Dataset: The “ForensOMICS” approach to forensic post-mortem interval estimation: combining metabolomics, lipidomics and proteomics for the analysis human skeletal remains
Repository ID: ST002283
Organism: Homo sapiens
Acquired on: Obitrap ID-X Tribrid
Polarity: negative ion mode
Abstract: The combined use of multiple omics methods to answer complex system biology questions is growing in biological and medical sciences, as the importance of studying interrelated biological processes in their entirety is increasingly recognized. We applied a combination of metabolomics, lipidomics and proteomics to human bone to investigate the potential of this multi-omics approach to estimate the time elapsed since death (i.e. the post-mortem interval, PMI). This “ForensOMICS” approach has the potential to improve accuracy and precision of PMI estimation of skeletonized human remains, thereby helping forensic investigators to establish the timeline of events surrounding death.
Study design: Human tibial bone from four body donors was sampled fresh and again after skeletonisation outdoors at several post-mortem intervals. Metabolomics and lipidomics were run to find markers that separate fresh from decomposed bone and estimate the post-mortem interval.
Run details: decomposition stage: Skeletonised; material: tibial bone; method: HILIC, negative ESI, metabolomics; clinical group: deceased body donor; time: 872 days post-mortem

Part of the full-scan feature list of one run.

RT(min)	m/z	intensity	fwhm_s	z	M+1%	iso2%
7.77	817.617	5.7e4	3	-	-	-
7.77	527.288	4.3e4	4	-	-	-
7.78	897.691	1.3e5	9	-	-	-
7.78	616.428	9.5e4	7	-	-	-
7.78	519.389	8.1e4	28	-	-	-
7.78	868.658	4.5e4	6	-	-	-
7.79	889.674	2.4e5	5	1	57	-
7.79	849.606	2.0e5	10	1	56	-
7.79	695.544	1.6e5	5	-	-	-
7.79	824.626	5.8e4	7	-	-	-
7.79	874.609	5.4e4	12	-	-	-
7.79	560.347	5.0e4	29	-	-	-
7.80	961.733	2.0e5	9	1	74	-
7.80	936.720	1.9e5	10	-	-	-
7.80	823.589	1.7e5	10	-	-	-
7.80	925.695	5.9e4	8	-	-	-
7.80	380.271	4.3e4	9	-	-	-
7.81	952.752	8.2e4	16	-	-	-
7.81	1035.693	7.3e4	20	-	-	-
7.81	1078.704	6.3e4	23	-	-	-
7.81	852.662	5.4e4	5	-	-	-
7.82	367.242	2.0e5	31	-	-	-
7.82	993.684	1.9e5	28	1	74	-
7.82	742.537	1.6e5	5	1	44	-
7.82	923.581	9.2e4	6	1	74	-
7.82	789.546	8.6e4	4	-	-	-
7.82	1044.702	8.6e4	10	-	-	-
7.82	917.563	8.1e4	6	1	57	-
7.82	1069.712	5.1e4	12	-	-	-
7.82	452.921	4.3e4	23	-	-	-
7.83	811.592	1.9e5	6	1	62	-
7.83	722.501	1.3e5	5	1	60	-
7.83	570.337	6.2e4	10	-	-	-
7.84	861.606	2.7e5	6	1	51	-
7.84	915.691	2.5e5	18	1	53	-
7.84	792.571	1.6e5	6	-	-	-
7.84	767.566	1.5e5	5	1	56	-
7.84	873.673	1.3e5	16	-	-	-
7.84	913.683	1.3e5	45	-	-	-
7.84	769.579	1.0e5	5	1	39	-
7.84	977.725	9.2e4	8	-	-	-
7.84	1065.737	8.9e4	9	-	-	-
7.84	416.282	8.8e4	33	-	-	-
7.84	1017.681	8.4e4	10	-	-	-
7.84	891.690	8.3e4	9	1	70	-
7.84	1119.879	8.2e4	4	-	-	-
7.84	708.612	7.4e4	6	-	-	-
7.84	958.705	7.2e4	9	-	-	-
7.84	906.709	6.6e4	14	-	-	-
7.84	647.535	5.9e4	4	-	-	-
7.84	1036.693	5.2e4	21	-	-	-
7.84	830.547	5.0e4	4	-	-	-
7.84	633.341	4.8e4	13	-	-	-
7.84	900.630	4.4e4	5	-	-	-
7.84	726.384	4.3e4	17	-	-	-
7.84	921.622	4.2e4	6	-	-	-
7.85	809.648	2.4e5	5	1	63	25
7.85	967.679	1.7e5	6	1	72	-
7.85	1061.710	9.9e4	26	1	75	-
7.85	949.658	7.7e4	14	-	-	-
7.85	791.563	7.3e4	7	-	-	-
7.85	867.616	7.0e4	19	-	-	-
7.85	421.297	6.1e4	10	-	-	-
7.85	455.248	4.4e4	33	-	-	-
7.85	810.608	4.2e4	3	-	-	-
7.86	1077.699	8.7e4	17	-	-	-
7.86	1099.685	8.5e4	13	1	78	38
7.86	755.565	8.0e4	5	-	-	-
7.86	1018.761	5.3e4	22	-	-	-
7.86	777.547	5.3e4	5	1	71	-
7.87	857.601	1.3e5	9	1	43	29
7.87	893.630	8.4e4	9	-	-	-
7.87	1053.804	8.1e4	22	-	-	-
7.87	816.629	5.2e4	4	-	-	-
7.87	923.638	4.7e4	12	-	-	-
7.87	880.658	4.4e4	10	-	-	-
7.87	790.403	4.3e4	12	-	-	-
7.87	1087.729	4.2e4	10	-	-	-
7.88	807.629	2.6e5	10	1	53	-
7.88	865.675	1.4e5	5	1	58	-
7.88	904.650	8.8e4	6	-	-	-
7.88	527.288	5.0e4	8	-	-	-
7.88	1027.789	4.8e4	11	-	-	-
7.88	368.245	4.5e4	28	-	-	-
7.89	607.456	2.2e5	4	1	46	-
7.89	862.676	2.1e5	7	-	-	-
7.89	793.579	1.6e5	7	1	47	-
7.89	1125.703	1.1e5	11	-	-	-
7.89	817.579	1.1e5	7	-	-	-
7.89	861.678	9.5e4	5	-	-	-
7.89	815.563	5.7e4	5	-	-	-
7.89	799.606	5.6e4	8	-	-	-
7.89	701.510	5.2e4	12	-	-	-
7.89	829.642	5.1e4	6	-	-	-
7.90	788.577	2.2e5	5	-	-	-
7.90	545.455	1.2e5	4	1	35	-
7.90	818.587	2.6e5	6	1	64	-
7.90	796.598	1.3e5	6	-	-	-
7.90	559.345	1.2e5	29	-	-	-
7.90	894.633	7.5e4	6	-	-	-
